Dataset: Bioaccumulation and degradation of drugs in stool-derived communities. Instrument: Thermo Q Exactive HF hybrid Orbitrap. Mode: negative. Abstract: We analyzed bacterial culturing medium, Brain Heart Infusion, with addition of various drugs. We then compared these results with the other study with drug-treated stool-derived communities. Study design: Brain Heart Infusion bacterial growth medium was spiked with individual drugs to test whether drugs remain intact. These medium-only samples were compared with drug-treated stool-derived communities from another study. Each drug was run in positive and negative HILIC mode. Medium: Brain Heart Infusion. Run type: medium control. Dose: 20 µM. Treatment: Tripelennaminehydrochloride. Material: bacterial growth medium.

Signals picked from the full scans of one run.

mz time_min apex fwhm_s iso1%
438.200 1.39 1.5e5 6 -
238.072 1.39 1.3e5 8 -
222.974 1.40 4.7e5 13 -
167.001 1.40 3.5e5 8 -
142.050 1.40 3.2e5 10 -
325.013 1.40 2.6e5 7 -
165.066 1.40 2.2e5 6 -
287.994 1.40 2.1e5 9 -
395.146 1.40 1.4e5 9 -
314.115 1.41 1.1e6 7 29
382.162 1.41 6.6e5 5 16
338.109 1.41 2.8e5 7 -
274.130 1.41 1.8e5 8 -
291.008 1.41 1.7e5 27 -
361.125 1.41 1.7e5 8 -
158.070 1.41 1.7e5 6 -
270.098 1.42 3.3e5 5 -
240.028 1.42 3.0e5 9 -
411.225 1.42 6.6e5 10 21
113.035 1.42 6.1e5 9 -
313.141 1.42 3.9e5 5 -
216.051 1.42 2.9e5 6 -
384.178 1.42 1.8e5 8 -
248.078 1.42 1.6e5 8 -
336.130 1.42 1.3e5 8 -
100.933 1.43 9.7e5 6 -
144.923 1.43 6.6e5 33 -
367.162 1.43 3.4e5 5 -
96.008 1.43 2.1e5 6 -
201.038 1.43 1.4e5 9 -
472.185 1.43 1.4e5 3 -
391.136 1.43 1.4e5 6 -
293.055 1.43 1.4e5 6 -
133.023 1.44 9.9e5 3 -
290.125 1.44 2.7e5 5 -
303.083 1.44 2.7e5 6 -
388.188 1.44 2.6e5 8 -
199.061 1.44 2.4e5 14 -
270.059 1.44 1.9e5 5 -
198.077 1.44 1.8e5 11 -
182.057 1.44 1.8e5 6 -
418.162 1.44 1.4e5 5 -
201.088 1.44 4.7e5 9 -
215.973 1.44 2.5e5 13 -
332.021 1.44 2.4e5 10 -
246.065 1.44 2.1e5 6 -
203.082 1.44 2.1e5 7 -
306.119 1.44 1.8e5 6 -
263.071 1.45 1.1e6 17 12
298.105 1.45 1.9e5 4 -
156.074 1.45 1.8e5 5 -
373.162 1.45 1.6e5 4 -
344.146 1.45 1.5e5 5 -
301.997 1.45 1.4e5 7 -
125.046 1.46 9.0e5 7 -
246.088 1.46 5.1e5 7 16
339.123 1.46 1.7e5 5 -
126.066 1.46 1.6e5 7 -
410.160 1.46 1.4e5 6 -
159.046 1.47 5.2e5 13 -
369.130 1.47 3.5e5 4 -
247.044 1.47 3.2e5 11 -
213.088 1.47 2.1e5 13 -
179.034 1.47 1.8e5 13 -
218.026 1.47 1.4e5 7 -
182.996 1.48 5.5e5 11 -
248.033 1.48 4.7e5 5 14
258.062 1.48 4.3e5 5 -
256.838 1.48 1.9e5 15 -
158.050 1.48 1.7e5 13 -
346.115 1.49 5.5e5 5 -
316.107 1.49 4.1e5 7 -
152.035 1.49 2.8e5 6 -
311.169 1.49 1.3e5 10 -
326.049 1.49 4.1e5 5 -
310.120 1.49 3.6e5 9 34
176.082 1.49 2.8e5 9 -
300.073 1.49 2.3e5 5 -
333.083 1.49 2.2e5 9 -
398.193 1.49 2.1e5 7 -
168.102 1.49 1.3e5 8 -
153.066 1.49 1.3e5 10 -
133.077 1.50 8.2e5 5 -
454.183 1.50 5.7e5 5 30
248.023 1.50 4.6e5 7 -
232.975 1.50 2.1e5 13 -
245.045 1.50 1.9e5 8 -
196.072 1.51 5.7e5 7 -
252.948 1.51 2.6e5 18 -
226.995 1.51 1.8e5 27 -
235.926 1.51 1.8e5 39 -
296.042 1.51 1.7e5 5 -
194.988 1.51 1.6e5 16 -
119.034 1.51 8.3e5 2 -
183.041 1.51 1.7e5 7 -
133.079 1.52 6.5e5 3 -
133.023 1.52 5.5e5 4 -
113.008 1.52 2.8e5 5 -
270.066 1.53 5.1e5 6 -
277.184 1.53 2.4e5 8 -
264.088 1.53 1.8e5 7 -
362.092 1.53 1.6e5 8 -
112.981 1.53 1.3e5 4 -
424.176 1.53 7.7e5 6 21
200.056 1.53 3.8e5 6 -
214.108 1.53 2.7e5 9 -
376.181 1.54 2.8e5 10 -
305.216 1.54 1.4e5 8 -
189.033 1.55 1.0e6 6 -
133.021 1.55 5.6e5 8 -
133.056 1.55 1.8e5 5 -
230.050 1.55 1.7e5 8 -
342.027 1.55 1.4e5 6 -
137.035 1.55 1.3e5 12 -
215.103 1.56 7.5e5 15 -
184.043 1.56 2.8e5 7 -
291.200 1.56 2.1e5 8 -
155.045 1.56 1.9e5 7 -
232.939 1.56 1.8e5 10 -
431.161 1.56 1.3e5 6 -
303.027 1.56 1.3e5 13 -
82.953 1.56 5.6e5 4 -
302.092 1.56 5.1e5 3 -
133.057 1.56 1.9e5 3 -
195.050 1.56 1.3e5 8 -
120.037 1.57 1.4e6 2 -
172.061 1.57 1.1e6 8 -
133.077 1.57 5.8e5 3 -
261.079 1.57 2.4e5 5 -
224.104 1.57 2.2e5 6 -
165.019 1.57 2.0e5 13 -
430.220 1.57 1.7e5 9 -
128.034 1.58 1.5e6 5 -
233.028 1.58 3.6e5 4 -
500.225 1.58 2.3e5 8 -
218.960 1.58 7.5e5 5 -
236.056 1.58 5.7e5 11 16
362.149 1.58 4.8e5 6 19
128.071 1.58 4.1e5 8 -
127.000 1.58 4.0e5 7 -
414.188 1.58 3.6e5 6 -
181.017 1.58 2.8e5 9 -
187.022 1.58 2.3e5 5 -
348.076 1.58 1.9e5 4 -
191.013 1.58 1.9e5 16 -
247.063 1.59 1.0e6 3 -
129.018 1.59 7.8e5 6 -
82.953 1.59 7.2e5 12 -
133.078 1.59 5.6e5 4 -
191.001 1.59 4.3e5 5 -
253.093 1.59 2.9e5 6 -
147.026 1.59 2.9e5 4 -
470.160 1.59 2.9e5 8 -
88.011 1.59 2.6e5 13 -
478.186 1.59 2.6e5 4 -
246.067 1.59 2.4e5 3 -
383.144 1.59 2.3e5 4 -
80.964 1.59 2.2e5 6 -
292.996 1.59 2.0e5 2 -
87.023 1.59 1.8e5 10 -
73.028 1.59 1.8e5 6 -
299.016 1.59 1.8e5 14 -
174.022 1.59 1.6e5 8 -
183.077 1.59 1.4e5 5 -
239.077 1.60 8.8e5 3 -
177.022 1.60 8.3e5 8 -
101.024 1.60 7.9e5 5 -
321.109 1.60 3.1e5 7 -
261.059 1.60 1.6e5 2 -
470.234 1.60 1.6e5 5 -
61.987 1.60 9.9e5 10 -
393.134 1.60 6.4e5 5 23
389.168 1.60 3.8e5 4 -
446.214 1.60 3.1e5 3 -
267.010 1.60 1.7e5 13 -
653.353 1.60 1.5e5 4 -
145.031 1.60 1.4e5 6 -
254.089 1.61 8.8e5 4 15
188.056 1.61 6.7e5 12 -
268.105 1.61 4.6e5 5 -
285.055 1.61 4.4e5 6 26
140.034 1.61 3.9e5 7 -
197.042 1.61 3.8e5 5 -
440.165 1.61 3.8e5 6 -
84.950 1.61 2.9e5 5 -
159.007 1.61 2.7e5 8 -
402.188 1.61 2.1e5 4 -
189.040 1.61 2.1e5 5 -
410.134 1.61 2.0e5 6 -
364.146 1.61 1.9e5 5 -
347.146 1.61 1.8e5 5 -
155.011 1.61 1.4e5 7 -
160.061 1.62 9.7e5 7 -
277.096 1.62 9.6e5 9 18
325.081 1.62 7.1e5 5 17
180.052 1.62 5.0e5 5 -
505.229 1.62 3.8e5 6 -
222.063 1.62 3.7e5 4 -
527.182 1.62 2.2e5 4 -
614.287 1.62 2.1e5 5 -
